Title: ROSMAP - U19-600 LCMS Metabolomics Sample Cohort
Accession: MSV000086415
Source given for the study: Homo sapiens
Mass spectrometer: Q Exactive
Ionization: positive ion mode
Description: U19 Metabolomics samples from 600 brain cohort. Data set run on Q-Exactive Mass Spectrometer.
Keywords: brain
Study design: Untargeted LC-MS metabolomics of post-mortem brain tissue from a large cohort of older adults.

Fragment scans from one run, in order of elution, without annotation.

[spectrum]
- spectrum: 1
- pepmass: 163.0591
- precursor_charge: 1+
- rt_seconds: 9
80.946,20
84.960,61
90.948,11
98.987,17
116.966,25
116.997,14
135.008,16
139.029,20
139.982,100
141.025,38

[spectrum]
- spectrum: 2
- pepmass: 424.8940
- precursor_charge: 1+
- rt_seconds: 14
82.945,13
112.896,14
130.050,12
177.033,11
185.960,64
203.053,17
207.972,56
267.045,20
365.106,100
366.109,37

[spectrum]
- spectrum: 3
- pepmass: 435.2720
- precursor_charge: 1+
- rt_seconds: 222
90.977,7
91.888,7
105.922,4
126.076,4
164.921,5
288.922,4
305.148,4
417.259,5
419.275,5
435.272,100

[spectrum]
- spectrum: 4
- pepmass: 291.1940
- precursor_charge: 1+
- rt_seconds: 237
93.070,9
99.045,12
123.081,9
133.101,9
137.096,11
147.117,14
161.096,9
164.921,9
273.185,12
291.193,100

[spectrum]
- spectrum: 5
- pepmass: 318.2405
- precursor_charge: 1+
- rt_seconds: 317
90.977,1
318.240,100

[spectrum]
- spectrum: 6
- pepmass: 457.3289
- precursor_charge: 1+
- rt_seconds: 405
53.029,3
82.877,3
90.977,21
107.967,5
124.835,3
182.990,3
184.889,21
252.876,12
457.329,100

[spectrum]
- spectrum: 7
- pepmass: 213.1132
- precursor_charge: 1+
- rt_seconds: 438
83.086,5
88.076,4
91.886,3
91.889,6
101.039,3
111.092,4
173.082,6
174.090,5
178.129,4
213.113,100

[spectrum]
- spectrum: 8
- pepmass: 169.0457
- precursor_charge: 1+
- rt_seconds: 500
84.960,18
88.953,31
113.964,11
118.035,43
119.031,18
128.019,25
136.046,17
146.030,100
147.025,46
147.031,13

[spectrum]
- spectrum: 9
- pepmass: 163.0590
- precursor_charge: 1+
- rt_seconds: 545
55.935,27
80.946,18
84.960,84
90.948,24
105.935,18
116.966,32
135.008,20
139.029,21
139.982,100
141.025,22

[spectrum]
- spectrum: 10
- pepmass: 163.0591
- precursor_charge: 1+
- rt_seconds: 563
55.935,13
80.946,18
84.960,69
105.034,15
116.966,35
116.998,31
135.008,17
139.029,14
139.982,100
141.025,23

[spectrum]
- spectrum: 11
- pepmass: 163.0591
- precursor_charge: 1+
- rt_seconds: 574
55.935,13
80.946,16
84.960,47
98.987,13
116.966,30
116.997,15
135.008,14
139.030,14
139.982,100
141.025,23
